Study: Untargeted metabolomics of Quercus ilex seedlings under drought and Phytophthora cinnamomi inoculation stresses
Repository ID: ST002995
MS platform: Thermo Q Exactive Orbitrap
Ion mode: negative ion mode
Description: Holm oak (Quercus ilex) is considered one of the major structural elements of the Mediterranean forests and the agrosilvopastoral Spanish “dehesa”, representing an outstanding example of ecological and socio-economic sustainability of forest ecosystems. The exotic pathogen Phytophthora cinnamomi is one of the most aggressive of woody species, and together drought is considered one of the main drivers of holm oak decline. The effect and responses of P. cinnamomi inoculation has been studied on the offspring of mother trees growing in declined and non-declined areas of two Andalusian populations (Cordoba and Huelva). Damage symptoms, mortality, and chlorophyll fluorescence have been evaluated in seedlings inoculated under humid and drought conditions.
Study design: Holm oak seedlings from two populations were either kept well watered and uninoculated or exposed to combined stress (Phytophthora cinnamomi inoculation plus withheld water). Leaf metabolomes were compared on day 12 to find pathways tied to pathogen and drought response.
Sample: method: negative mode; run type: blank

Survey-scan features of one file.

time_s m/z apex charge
758 789.851 1.6e5 -
758 477.862 1.5e5 -
758 572.869 1.6e5 -
758 112.982 2.4e6 -
758 112.418 7.6e5 -
758 113.557 7.5e5 -
758 480.870 3.1e5 -
758 248.973 2.3e5 -
758 266.904 1.7e5 -
759 128.959 1.7e5 -
759 888.745 1.6e5 -
759 718.801 1.6e5 -
759 165.960 3.2e5 -
759 96.973 2.5e5 -
759 521.862 2.0e5 -
759 182.977 3.1e5 -
759 783.804 2.2e5 -
759 100.926 1.7e5 -
759 588.795 1.5e5 -
760 112.982 2.2e6 -
760 432.926 1.7e5 -
760 578.848 1.5e5 -
760 520.859 1.8e6 -
760 956.780 2.7e5 -
760 834.810 1.8e5 -
760 584.884 2.3e5 -
761 146.000 1.6e5 -
761 112.982 2.1e6 -
761 600.829 7.9e5 -
761 86.986 5.6e5 -
761 503.873 2.8e5 -
761 538.860 2.4e5 -
761 749.811 2.3e5 -
761 180.981 1.6e5 -
761 493.188 1.5e5 -
761 579.843 4.0e5 -
761 568.848 1.7e5 -
761 317.900 1.5e5 -
762 820.806 5.1e5 -
762 888.793 3.4e5 -
762 534.858 2.0e5 -
762 537.842 1.8e5 -
762 752.850 1.6e5 -
762 255.930 3.3e5 -
762 164.944 2.2e5 -
762 382.925 2.0e5 -
762 113.024 4.9e5 -
762 112.946 3.3e5 -
762 112.405 1.5e5 -
763 113.556 1.0e6 -
763 112.419 9.9e5 -
763 180.965 1.8e5 -
763 238.910 1.5e5 -
763 130.984 2.5e5 -
763 234.949 1.7e5 -
763 508.847 2.8e5 -
763 357.922 1.7e5 -
763 180.981 1.6e5 -
764 526.876 2.3e6 -
764 293.179 1.6e5 -
764 146.961 1.5e5 -
764 112.419 9.6e5 -
764 448.860 1.8e5 -
764 888.745 1.6e5 -
764 460.893 1.6e5 -
765 246.960 2.5e5 -
765 766.822 2.2e5 -
765 503.848 2.1e5 -
765 469.880 2.0e5 -
765 747.806 1.7e5 -
765 305.049 1.5e5 -
765 652.872 1.5e5 -
766 157.012 1.7e5 -
766 684.832 7.8e5 -
766 882.777 6.1e5 -
766 459.892 3.0e5 -
766 166.961 2.9e5 -
766 265.950 1.8e5 -
766 571.859 1.7e5 -
766 186.939 8.6e5 -
766 814.790 7.4e5 1
766 667.850 3.2e5 -
766 787.846 1.9e5 -
766 817.798 1.8e5 -
767 681.824 2.8e5 -
767 71.014 1.6e5 -
767 145.942 1.6e5 -
767 228.963 6.8e5 -
767 112.993 5.4e5 -
767 732.829 2.5e5 -
767 325.166 2.5e5 -
767 702.878 1.5e5 -
768 515.896 6.0e5 -
768 664.842 2.6e5 -
768 380.872 2.3e5 -
768 464.879 1.8e5 -
768 783.805 1.8e5 -
768 584.814 1.7e5 -
768 868.803 1.6e5 -
768 645.854 1.5e5 -
768 112.982 2.7e6 -
768 662.852 4.9e5 -
768 112.421 2.8e5 -
768 353.215 1.8e5 -
768 565.869 1.6e5 -
768 101.934 2.2e6 -
768 181.976 8.7e5 -
768 288.887 2.0e5 -
768 104.929 1.6e5 -
769 537.866 2.4e5 -
769 466.872 2.2e5 -
769 578.847 2.1e5 -
769 532.842 8.7e5 -
769 510.860 4.9e5 -
769 529.462 3.0e5 -
769 312.885 2.3e5 -
769 990.804 1.8e5 -
770 144.999 9.6e5 -
770 262.912 4.7e5 -
770 540.854 2.1e5 -
770 735.837 3.2e5 -
770 266.904 1.8e5 -
770 442.873 9.3e5 -
770 426.856 3.3e5 -
770 500.864 2.2e5 -
770 548.857 7.4e5 -
770 826.774 1.8e5 -
770 392.905 1.7e5 -
770 469.854 1.6e5 -
770 177.040 1.6e5 -
771 260.916 1.1e6 -
771 668.817 5.4e5 -
771 368.919 4.4e5 -
771 248.966 4.0e5 -
771 820.757 2.5e5 -
771 749.811 1.9e5 -
771 474.852 3.3e5 -
771 391.904 3.1e5 -
771 800.816 1.8e5 -
771 755.857 1.8e5 -
771 476.838 1.7e5 -
771 734.828 1.5e5 -
771 112.946 3.5e5 -
771 113.000 2.3e5 -
771 630.848 2.2e5 -
771 590.902 1.7e5 -
771 709.801 1.7e5 -
771 758.786 1.5e5 -
772 594.864 1.1e6 -
772 730.787 3.0e5 -
772 160.983 2.3e5 -
772 113.571 1.6e5 -
772 112.972 2.9e5 -
772 112.997 2.3e5 -
772 336.886 2.1e5 -
772 916.801 1.7e5 -
772 113.024 5.5e5 -
772 112.421 3.4e5 -
772 712.809 2.4e5 -
772 804.791 1.9e5 -
772 132.948 1.7e5 -
772 596.853 1.6e5 -
773 704.852 1.7e5 -
773 787.845 1.7e5 -
773 1012.735 1.7e5 -
773 803.825 1.5e5 -
773 412.882 1.5e5 -
773 374.885 1.1e6 -
773 306.898 7.4e5 -
773 718.801 1.8e5 -
773 534.857 1.8e5 -
773 503.848 1.6e5 -
773 672.859 1.6e5 -
774 300.932 2.4e6 -
774 582.854 1.7e5 -
774 868.804 1.7e5 -
774 113.556 8.9e5 -
774 112.419 8.7e5 -
774 214.934 5.0e5 -
774 715.817 2.4e5 -
774 240.929 1.6e5 -
774 588.847 1.2e6 -
774 656.836 5.8e5 -
774 888.744 1.9e5 -
775 248.974 2.3e5 -
775 684.782 2.3e5 -
775 436.894 3.2e5 -
775 214.911 2.9e5 -
776 159.979 1.4e6 -
776 99.006 1.2e6 -
776 300.919 4.8e5 -
776 644.822 2.8e5 -
776 476.838 1.9e5 -
776 752.769 2.9e5 -
776 78.959 3.4e6 -
776 653.876 2.2e5 -
777 1018.752 2.8e5 -
777 527.446 2.6e6 1
777 448.910 2.0e5 -
777 420.890 3.0e5 -
